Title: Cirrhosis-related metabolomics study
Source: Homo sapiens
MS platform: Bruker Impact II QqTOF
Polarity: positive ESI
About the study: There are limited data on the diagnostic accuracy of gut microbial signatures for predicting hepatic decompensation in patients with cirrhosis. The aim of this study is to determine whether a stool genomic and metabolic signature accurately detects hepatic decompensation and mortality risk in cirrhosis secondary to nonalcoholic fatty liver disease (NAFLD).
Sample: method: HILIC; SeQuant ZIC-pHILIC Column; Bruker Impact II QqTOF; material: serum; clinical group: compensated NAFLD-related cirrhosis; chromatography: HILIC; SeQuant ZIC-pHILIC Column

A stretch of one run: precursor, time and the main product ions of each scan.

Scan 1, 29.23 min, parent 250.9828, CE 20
{"mzs": [196.965, 223.976, 241.987, 250.986],
 "intensities": [63, 100, 89, 65]}

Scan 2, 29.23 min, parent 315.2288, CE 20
{"mzs": [91.054, 315.232],
 "intensities": [57, 100]}

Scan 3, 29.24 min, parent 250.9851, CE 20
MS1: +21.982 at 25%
{"mzs": [196.965, 223.976, 241.988, 250.987],
 "intensities": [64, 81, 100, 69]}

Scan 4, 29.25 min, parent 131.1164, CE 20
{"mzs": [73.065],
 "intensities": [100]}

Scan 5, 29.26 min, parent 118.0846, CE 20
{"mzs": [72.081],
 "intensities": [100]}

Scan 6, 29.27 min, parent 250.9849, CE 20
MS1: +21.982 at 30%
{"mzs": [223.976, 241.987, 250.987],
 "intensities": [100, 74, 50]}

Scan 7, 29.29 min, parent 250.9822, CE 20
{"mzs": [196.965, 223.976, 241.987],
 "intensities": [49, 100, 80]}

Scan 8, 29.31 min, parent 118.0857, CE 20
{"mzs": [72.081],
 "intensities": [100]}

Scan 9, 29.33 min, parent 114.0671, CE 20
{"mzs": [70.066],
 "intensities": [100]}

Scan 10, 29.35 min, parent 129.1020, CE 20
{"mzs": [73.065],
 "intensities": [100]}

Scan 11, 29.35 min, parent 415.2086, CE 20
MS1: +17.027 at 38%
{"mzs": [119.084],
 "intensities": [100]}

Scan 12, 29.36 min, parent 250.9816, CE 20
{"mzs": [196.965, 223.975, 241.987],
 "intensities": [69, 100, 94]}

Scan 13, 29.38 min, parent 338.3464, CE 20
{"mzs": [90.055, 338.342],
 "intensities": [100, 79]}

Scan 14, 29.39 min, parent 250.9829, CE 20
{"mzs": [196.966, 223.977, 241.987, 250.987],
 "intensities": [74, 100, 73, 48]}

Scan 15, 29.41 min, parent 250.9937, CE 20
{"mzs": [196.965, 223.975, 241.987],
 "intensities": [72, 100, 94]}

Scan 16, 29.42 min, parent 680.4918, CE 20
{"mzs": [607.395, 663.456, 664.456],
 "intensities": [15, 100, 41]}

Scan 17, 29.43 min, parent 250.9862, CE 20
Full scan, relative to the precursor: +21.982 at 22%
{"mzs": [196.966, 223.976, 241.988, 250.987],
 "intensities": [52, 100, 84, 48]}

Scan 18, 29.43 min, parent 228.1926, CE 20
{"mzs": [67.054, 81.070, 95.086, 109.101],
 "intensities": [57, 69, 100, 83]}

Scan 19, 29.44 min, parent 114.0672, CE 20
{"mzs": [114.067],
 "intensities": [100]}

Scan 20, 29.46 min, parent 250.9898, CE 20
{"mzs": [196.965, 223.976, 241.987],
 "intensities": [42, 100, 92]}

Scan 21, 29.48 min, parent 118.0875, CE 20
{"mzs": [72.080],
 "intensities": [100]}

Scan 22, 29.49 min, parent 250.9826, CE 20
{"mzs": [196.964, 223.976, 241.986],
 "intensities": [64, 87, 100]}

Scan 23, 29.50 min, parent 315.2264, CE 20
{"mzs": [91.055],
 "intensities": [100]}

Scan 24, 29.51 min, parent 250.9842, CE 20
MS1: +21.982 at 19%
{"mzs": [196.965, 223.977, 241.987, 250.987],
 "intensities": [60, 100, 89, 40]}

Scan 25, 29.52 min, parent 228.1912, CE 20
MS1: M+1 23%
{"mzs": [95.085, 109.101],
 "intensities": [100, 41]}

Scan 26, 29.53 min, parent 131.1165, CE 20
{"mzs": [73.064, 86.096],
 "intensities": [100, 42]}

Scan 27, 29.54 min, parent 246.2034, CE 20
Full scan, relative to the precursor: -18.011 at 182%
{"mzs": [246.203],
 "intensities": [100]}

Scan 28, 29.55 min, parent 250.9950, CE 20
{"mzs": [196.964, 223.977, 241.987],
 "intensities": [100, 89, 100]}

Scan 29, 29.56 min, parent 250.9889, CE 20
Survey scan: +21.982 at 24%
{"mzs": [196.966, 223.975, 241.986, 250.989],
 "intensities": [52, 100, 85, 50]}

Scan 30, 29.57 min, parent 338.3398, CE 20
{"mzs": [338.343],
 "intensities": [100]}

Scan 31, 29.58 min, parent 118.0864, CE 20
{"mzs": [72.081],
 "intensities": [100]}

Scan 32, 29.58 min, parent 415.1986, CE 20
{"mzs": [119.086],
 "intensities": [100]}

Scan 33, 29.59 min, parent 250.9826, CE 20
{"mzs": [196.965, 223.976, 241.985],
 "intensities": [55, 100, 75]}

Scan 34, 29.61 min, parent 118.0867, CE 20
{"mzs": [72.081],
 "intensities": [100]}

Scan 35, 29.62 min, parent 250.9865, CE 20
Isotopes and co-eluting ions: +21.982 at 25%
{"mzs": [196.964, 223.976, 241.986, 250.987],
 "intensities": [66, 100, 82, 53]}

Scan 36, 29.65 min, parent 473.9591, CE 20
{"mzs": [473.960],
 "intensities": [100]}

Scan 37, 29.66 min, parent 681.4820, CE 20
{"mzs": [607.391, 663.453, 664.456, 665.460],
 "intensities": [19, 100, 42, 19]}

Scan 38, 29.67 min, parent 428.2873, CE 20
{"mzs": [119.086, 155.010, 313.273, 393.240, 394.246],
 "intensities": [45, 33, 100, 94, 31]}

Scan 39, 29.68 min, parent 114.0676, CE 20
{"mzs": [114.066],
 "intensities": [100]}

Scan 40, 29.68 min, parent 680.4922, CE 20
{"mzs": [607.398, 663.454, 664.459],
 "intensities": [18, 100, 45]}

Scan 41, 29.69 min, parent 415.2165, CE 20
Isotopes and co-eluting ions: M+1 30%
{"mzs": [119.086],
 "intensities": [100]}

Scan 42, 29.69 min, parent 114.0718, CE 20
{"mzs": [114.066],
 "intensities": [100]}

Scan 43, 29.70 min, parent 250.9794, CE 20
{"mzs": [196.966, 223.976, 241.986],
 "intensities": [44, 100, 90]}

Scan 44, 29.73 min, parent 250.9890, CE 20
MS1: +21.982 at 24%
{"mzs": [196.966, 223.976, 241.987, 250.987],
 "intensities": [43, 100, 92, 70]}

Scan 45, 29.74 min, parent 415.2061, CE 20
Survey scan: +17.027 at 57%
{"mzs": [119.086],
 "intensities": [100]}

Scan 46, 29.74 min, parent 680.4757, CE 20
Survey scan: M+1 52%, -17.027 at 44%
{"mzs": [607.391, 663.451, 664.456, 665.454],
 "intensities": [20, 100, 62, 24]}

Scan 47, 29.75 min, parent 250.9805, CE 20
{"mzs": [196.965, 223.976, 241.986],
 "intensities": [76, 100, 85]}

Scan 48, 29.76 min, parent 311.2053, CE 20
{"mzs": [91.054],
 "intensities": [100]}

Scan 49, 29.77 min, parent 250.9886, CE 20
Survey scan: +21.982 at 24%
{"mzs": [196.965, 223.974, 241.986, 250.988],
 "intensities": [66, 86, 100, 57]}

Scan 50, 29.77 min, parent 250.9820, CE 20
{"mzs": [196.965, 223.976, 241.987, 250.986],
 "intensities": [88, 90, 100, 43]}

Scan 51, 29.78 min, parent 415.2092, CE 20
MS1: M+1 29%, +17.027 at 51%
{"mzs": [119.085],
 "intensities": [100]}

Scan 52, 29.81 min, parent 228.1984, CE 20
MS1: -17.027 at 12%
{"mzs": [67.054, 69.069, 81.071, 83.085, 95.086, 109.101],
 "intensities": [62, 42, 52, 39, 88, 100]}

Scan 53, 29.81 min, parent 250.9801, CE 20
{"mzs": [196.965, 223.975, 241.987],
 "intensities": [47, 100, 75]}

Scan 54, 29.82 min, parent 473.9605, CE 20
{"mzs": [473.956],
 "intensities": [100]}

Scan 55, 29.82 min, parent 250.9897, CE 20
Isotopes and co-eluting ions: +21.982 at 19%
{"mzs": [196.966, 223.977, 241.987, 250.987],
 "intensities": [42, 100, 77, 56]}

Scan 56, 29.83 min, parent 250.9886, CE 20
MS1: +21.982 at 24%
{"mzs": [196.965, 223.975, 241.987, 250.988],
 "intensities": [33, 100, 82, 31]}

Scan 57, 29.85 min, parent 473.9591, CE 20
{"mzs": [473.958],
 "intensities": [100]}

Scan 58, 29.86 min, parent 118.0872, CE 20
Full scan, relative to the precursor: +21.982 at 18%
{"mzs": [72.080],
 "intensities": [100]}

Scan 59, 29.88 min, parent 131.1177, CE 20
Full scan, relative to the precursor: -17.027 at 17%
{"mzs": [73.065, 86.097],
 "intensities": [100, 100]}

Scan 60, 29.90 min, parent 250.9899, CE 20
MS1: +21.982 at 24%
{"mzs": [196.965, 223.975, 241.986, 250.988],
 "intensities": [50, 85, 100, 63]}

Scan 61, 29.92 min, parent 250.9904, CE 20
{"mzs": [196.967, 223.977, 241.987],
 "intensities": [65, 100, 75]}

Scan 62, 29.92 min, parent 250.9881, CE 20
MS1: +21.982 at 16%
{"mzs": [196.965, 223.976, 241.986, 250.986],
 "intensities": [43, 100, 91, 66]}

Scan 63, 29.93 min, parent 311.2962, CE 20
{"mzs": [91.054],
 "intensities": [100]}

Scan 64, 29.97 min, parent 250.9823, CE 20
{"mzs": [196.965, 223.975, 241.987, 250.985],
 "intensities": [34, 100, 82, 38]}

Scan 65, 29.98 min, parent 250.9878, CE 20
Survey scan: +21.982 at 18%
{"mzs": [196.966, 223.974, 241.987, 250.985],
 "intensities": [38, 91, 100, 50]}

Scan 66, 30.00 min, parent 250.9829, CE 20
{"mzs": [196.964, 223.976, 241.987],
 "intensities": [45, 79, 100]}

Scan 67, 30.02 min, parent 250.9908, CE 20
{"mzs": [196.966, 223.977, 241.987],
 "intensities": [48, 100, 98]}

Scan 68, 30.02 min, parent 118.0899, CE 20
{"mzs": [72.080],
 "intensities": [100]}

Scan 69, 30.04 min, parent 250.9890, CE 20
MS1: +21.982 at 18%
{"mzs": [196.966, 223.976, 241.988, 250.988],
 "intensities": [66, 100, 77, 83]}

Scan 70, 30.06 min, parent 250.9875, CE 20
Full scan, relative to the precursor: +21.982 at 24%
{"mzs": [196.966, 223.975, 241.986, 250.988],
 "intensities": [75, 100, 84, 54]}

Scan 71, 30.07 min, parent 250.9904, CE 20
{"mzs": [196.965, 223.976, 241.988, 250.986],
 "intensities": [74, 100, 77, 61]}

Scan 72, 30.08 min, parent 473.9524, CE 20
{"mzs": [473.955],
 "intensities": [100]}

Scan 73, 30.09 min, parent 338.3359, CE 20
{"mzs": [338.341],
 "intensities": [100]}

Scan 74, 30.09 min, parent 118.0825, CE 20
{"mzs": [72.081],
 "intensities": [100]}
